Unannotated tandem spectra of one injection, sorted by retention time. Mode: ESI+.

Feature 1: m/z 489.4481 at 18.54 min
strong (>30%): 489.453 444.393
medium (5-30%): 446.397 445.395 369.314 360.126 352.150 307.037 227.091 209.100 157.078 120.088 113.104 99.084

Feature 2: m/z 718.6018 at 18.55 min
strong (>30%): 578.570 577.575
medium (5-30%): 644.376 579.563 576.574 575.554 393.234 371.074 300.869 165.010 151.165 144.946 135.127 95.095

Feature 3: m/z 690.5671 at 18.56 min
strong (>30%): 550.543 549.539
medium (5-30%): 622.083 552.559 551.545 347.053 311.287 282.307 280.290 254.120 237.240 219.228 152.073 123.061

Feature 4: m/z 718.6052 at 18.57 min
strong (>30%): 578.568 577.565 575.552
medium (5-30%): 579.586 576.561 313.305 308.318 296.124 265.276 239.254 165.180 115.087 97.109 95.095

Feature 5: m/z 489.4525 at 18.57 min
strong (>30%): 489.458 446.383 445.389 444.391
medium (5-30%): 445.344 426.376 260.089 231.073 213.145 193.150 159.065 149.118 129.119 103.132

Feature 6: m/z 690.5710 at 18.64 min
strong (>30%): 550.542 549.539
medium (5-30%): 552.556 551.544 311.292 294.170 282.304 280.289 254.115 239.257 237.242 121.109
weak (<5%): 313.300 240.269

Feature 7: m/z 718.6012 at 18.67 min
strong (>30%): 578.577 577.570 575.554
medium (5-30%): 579.573 576.558 282.299 265.266 239.261 135.124 109.109 95.094
weak (<5%): 247.267

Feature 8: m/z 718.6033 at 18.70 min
strong (>30%): 578.576 577.571 575.556
medium (5-30%): 579.583 576.557 313.302 265.276 239.257 237.243
weak (<5%): 339.311 309.331 109.113

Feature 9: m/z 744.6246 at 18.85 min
strong (>30%): 604.593 603.593
medium (5-30%): 605.598 604.544 578.580 339.322 302.139 277.013 265.277 235.130 161.050 135.129 123.120 120.975

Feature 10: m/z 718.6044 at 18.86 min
strong (>30%): 578.570 577.570 575.555
medium (5-30%): 579.580 576.559 339.320 308.318 265.275 239.260

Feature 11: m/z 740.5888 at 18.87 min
strong (>30%): 603.590 164.026
medium (5-30%): 740.578 697.549 604.603 599.563 597.531 577.582 575.559 500.173 441.167 182.031 141.080 135.134

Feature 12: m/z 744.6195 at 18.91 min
strong (>30%): 604.589 603.586
medium (5-30%): 605.593 536.266 417.174 339.319 266.277 265.276 247.265 245.115 235.127 135.127 123.126 120.977

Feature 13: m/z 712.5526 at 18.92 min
strong (>30%): 575.553
medium (5-30%): 712.545 670.510 572.533 571.528 550.535 549.540 280.285 164.019 135.127 121.114 111.089 109.110 97.112

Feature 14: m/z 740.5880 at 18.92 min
strong (>30%): 603.593
medium (5-30%): 738.586 600.553 599.549 598.532 597.543 577.568 576.536 265.278 164.935 164.021 149.143 121.113 120.975

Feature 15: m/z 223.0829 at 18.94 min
strong (>30%): 209.035 196.995 191.015
medium (5-30%): 210.028 207.049 200.132 198.007 178.100 165.032 148.128 148.085 137.016 136.084 111.065

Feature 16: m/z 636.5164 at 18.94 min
strong (>30%): 495.488
medium (5-30%): 497.474 496.487 368.687 366.240 293.245 289.143 285.269 211.223 201.198 192.115 123.125 109.110 96.100

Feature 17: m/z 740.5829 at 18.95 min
strong (>30%): 603.595 599.558 577.579 164.021
medium (5-30%): 740.581 738.572 697.541 604.593 578.585 575.554 415.251 265.273 120.975 109.110

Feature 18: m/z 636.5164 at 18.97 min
strong (>30%): 495.486 211.225
medium (5-30%): 512.200 497.494 496.490 495.425 379.223 314.269 263.140 254.267 231.132 136.073 111.127 96.094

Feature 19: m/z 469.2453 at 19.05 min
strong (>30%): 469.248
medium (5-30%): 416.892 323.070 275.149 235.022 233.000 229.051 219.191 216.001 177.144 173.145 146.121 146.043 135.131

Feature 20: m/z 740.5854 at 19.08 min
strong (>30%): 603.590 599.561 577.572 164.021
medium (5-30%): 740.583 738.576 697.539 600.553 597.535 578.578 575.562 339.317 265.284 120.977

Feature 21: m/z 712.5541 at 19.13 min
strong (>30%): 575.559 164.026
medium (5-30%): 712.555 669.513 576.559 572.512 571.521 550.553 549.540 280.290 265.272 237.249 121.109 120.979

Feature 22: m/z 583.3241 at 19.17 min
strong (>30%): 583.323
medium (5-30%): 558.068 537.317
weak (<5%): 581.324 483.112 337.265 267.147 231.120 195.129 181.100 180.119 132.085 99.095 98.072

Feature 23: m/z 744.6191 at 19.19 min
strong (>30%): 604.596 603.591
medium (5-30%): 605.598 578.573 339.318 265.274 109.112
weak (<5%): 600.563 308.320 164.018 135.126 120.976 97.108

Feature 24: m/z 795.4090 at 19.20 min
strong (>30%): 795.415
medium (5-30%): 749.391 706.413 705.409
weak (<5%): 432.292 397.217 335.144 321.094 305.272 287.173 281.159 174.096 127.088 99.090

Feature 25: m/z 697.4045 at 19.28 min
strong (>30%): 697.405 552.553
medium (5-30%): 557.508 553.572 431.330 411.230 384.229 305.234 261.194 251.149 249.139 236.264 209.093 105.082

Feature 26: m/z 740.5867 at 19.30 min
strong (>30%): 740.589 697.542 603.591 599.561 577.569 164.020 120.979
medium (5-30%): 738.581 737.563 695.513 600.565 578.571 575.560 441.278

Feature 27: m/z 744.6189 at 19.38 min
strong (>30%): 604.591 603.590
medium (5-30%): 605.594 600.551 339.319 308.318 265.277 164.023 149.148
weak (<5%): 741.595 266.279 135.128 121.111

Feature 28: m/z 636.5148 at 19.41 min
strong (>30%): 634.518 496.499 495.485 211.222
medium (5-30%): 634.235 543.334 497.501 380.276 378.184 285.281 254.269 193.212 137.070 111.123

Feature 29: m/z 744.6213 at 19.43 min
strong (>30%): 604.594 603.589
medium (5-30%): 605.601 600.560 339.315 308.321 265.276 164.022 123.129 120.977 109.110
weak (<5%): 742.597 698.543 578.566

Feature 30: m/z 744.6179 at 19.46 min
strong (>30%): 604.594 603.586
medium (5-30%): 698.534 605.597 600.559 578.577 339.320 308.324 266.281 265.277 164.020
weak (<5%): 579.580 149.146 109.114

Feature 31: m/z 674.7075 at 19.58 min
strong (>30%): 535.522
medium (5-30%): 674.709 536.538 533.526 374.144 337.091 336.361 319.335 239.260 231.220 225.244 135.132 97.105 95.094

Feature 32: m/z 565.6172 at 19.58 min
strong (>30%): 310.337 282.304
medium (5-30%): 503.225 477.263 327.367 305.093 299.330 283.314 281.327 270.791 231.151 230.057 176.080 163.125

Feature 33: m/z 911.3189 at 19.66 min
strong (>30%): 911.325 554.060
medium (5-30%): 909.673 909.488 712.565 555.057 438.305 252.143 239.114 177.132 147.110 111.095 103.082 102.103

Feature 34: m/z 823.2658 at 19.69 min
strong (>30%): 554.054
medium (5-30%): 821.505 763.572 762.565 563.343 555.058 425.260 281.174 240.141 203.127 192.047 173.166 147.124 125.111

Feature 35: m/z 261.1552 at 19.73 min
strong (>30%): 261.154
medium (5-30%): 253.146 220.183 201.105 200.095 184.119 183.109 177.113 175.136 174.120 166.106 150.120 147.109

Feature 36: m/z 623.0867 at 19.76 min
strong (>30%): 623.088 558.063 540.054 478.032
medium (5-30%): 541.055 476.035 456.028 416.008 414.012 396.002 394.004 353.987 351.989 331.980

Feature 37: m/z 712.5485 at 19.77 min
strong (>30%): 712.553 575.558 571.520 549.534 164.022 120.976
medium (5-30%): 669.506 573.529 572.527 551.562 550.544 415.259 376.353 237.240

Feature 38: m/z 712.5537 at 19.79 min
strong (>30%): 712.563 669.504 575.558 571.521 549.540 164.022
medium (5-30%): 671.526 573.534 572.521 551.546 550.549 376.352 237.237 120.973

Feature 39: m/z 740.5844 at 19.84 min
strong (>30%): 740.588 738.566 697.535 603.585 599.551 578.576 577.569 164.023
medium (5-30%): 698.543 600.556 598.544 597.526 576.555 120.975

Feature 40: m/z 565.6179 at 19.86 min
strong (>30%): 310.337 282.305
medium (5-30%): 563.411 328.372 327.364 311.342 309.354 300.336 299.334 297.968 283.307 281.323 275.141 183.117

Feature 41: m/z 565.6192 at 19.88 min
strong (>30%): 310.338 282.301
medium (5-30%): 358.184 328.375 327.359 311.334 309.350 299.331 283.303 281.320 271.143 265.135 224.093 206.140

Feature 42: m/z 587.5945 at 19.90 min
strong (>30%): 587.594
medium (5-30%): 558.058 548.647 506.231 469.259 387.287 344.131 305.277 252.173 241.240 227.106 148.014 137.077 125.038

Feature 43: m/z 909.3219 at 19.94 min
strong (>30%): 445.158 429.130 371.137 359.061 357.102 356.102 355.105 299.088 223.081
medium (5-30%): 430.130 372.141 285.034 281.079 225.059

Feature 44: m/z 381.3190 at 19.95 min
strong (>30%): 381.324 336.255 291.194
medium (5-30%): 322.244 315.222 308.221 292.195 234.129 225.182 199.165 180.119 178.133 126.100 112.101

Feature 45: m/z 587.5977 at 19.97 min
strong (>30%): 587.602
medium (5-30%): 584.336 558.057 529.481 507.211 413.133 325.260 317.275 275.116 251.115 251.059 211.110 123.051 122.052

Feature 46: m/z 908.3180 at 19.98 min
strong (>30%): 371.135 359.058 356.104 355.102 299.090 223.082
medium (5-30%): 429.129 373.125 361.056 360.063 300.086 297.102 224.085 167.076

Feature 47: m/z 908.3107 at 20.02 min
strong (>30%): 445.156 429.133 373.112 371.132 356.104 355.100 299.088 281.080 223.086
medium (5-30%): 372.142 359.067 301.095 285.034 225.068

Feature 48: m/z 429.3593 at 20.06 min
strong (>30%): 429.355
medium (5-30%): 427.343 305.133 226.968 176.078 158.975
weak (<5%): 313.230 279.194 246.244 231.059 220.160 153.047 146.969 129.109

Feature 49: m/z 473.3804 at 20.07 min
strong (>30%): 471.368
medium (5-30%): 470.356 427.259 283.049 269.110 257.154 225.999 216.054 211.111 210.069 201.977 191.083 187.075 114.099

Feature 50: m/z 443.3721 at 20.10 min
strong (>30%): 443.373
medium (5-30%): 317.240 315.222 285.059 251.060 245.102 150.103 133.001
weak (<5%): 423.079 317.271 257.219 217.061 209.141 131.018

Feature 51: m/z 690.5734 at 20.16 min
strong (>30%): 549.536 226.970 216.942
medium (5-30%): 552.553 551.554 550.547 547.522 420.921 362.954 352.931 313.301 218.937 158.978 128.964

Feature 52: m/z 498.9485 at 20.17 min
strong (>30%): 226.971 158.977
medium (5-30%): 495.308 456.383 363.117 310.095 267.142 251.055 147.018 131.017 107.092
weak (<5%): 307.227 233.102 227.984

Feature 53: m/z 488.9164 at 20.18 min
strong (>30%): 487.405 226.971 158.978
medium (5-30%): 487.347 445.409 243.168 216.940 216.070 191.080
weak (<5%): 444.393 218.936 211.109 157.047 130.977

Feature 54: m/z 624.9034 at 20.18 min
strong (>30%): 622.088
medium (5-30%): 623.091 540.065 478.031 476.041 226.971 218.945 216.943 158.977
weak (<5%): 394.001

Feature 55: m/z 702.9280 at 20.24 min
strong (>30%): 226.971
medium (5-30%): 430.952 362.959 158.977
weak (<5%): 294.964

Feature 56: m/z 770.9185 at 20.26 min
strong (>30%): 226.972
medium (5-30%): 430.951 362.960 294.965 158.977
weak (<5%): 227.973

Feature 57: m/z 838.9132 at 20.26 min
strong (>30%): 430.953 362.961 226.973
medium (5-30%): 498.953 363.955 294.966 158.974
weak (<5%): 227.973

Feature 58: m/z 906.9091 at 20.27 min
strong (>30%): 430.955 362.959 226.972
medium (5-30%): 634.936 566.946 498.947 431.961 294.966 158.977
weak (<5%): 702.926 227.971

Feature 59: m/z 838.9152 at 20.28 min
strong (>30%): 430.955 362.958 226.971
medium (5-30%): 498.951 294.968 158.976
weak (<5%): 227.979

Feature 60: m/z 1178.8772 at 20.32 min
strong (>30%): 702.932 634.931 566.939 498.937 430.951 362.957 226.971
medium (5-30%): 906.896 838.920 770.922 638.960 294.967 242.955 158.976

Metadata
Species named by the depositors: Colostethus panamansis
Mass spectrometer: maXis
Setting: dorsal skin
Medium: R2A broth
Extract: ethyl acetate
Dataset: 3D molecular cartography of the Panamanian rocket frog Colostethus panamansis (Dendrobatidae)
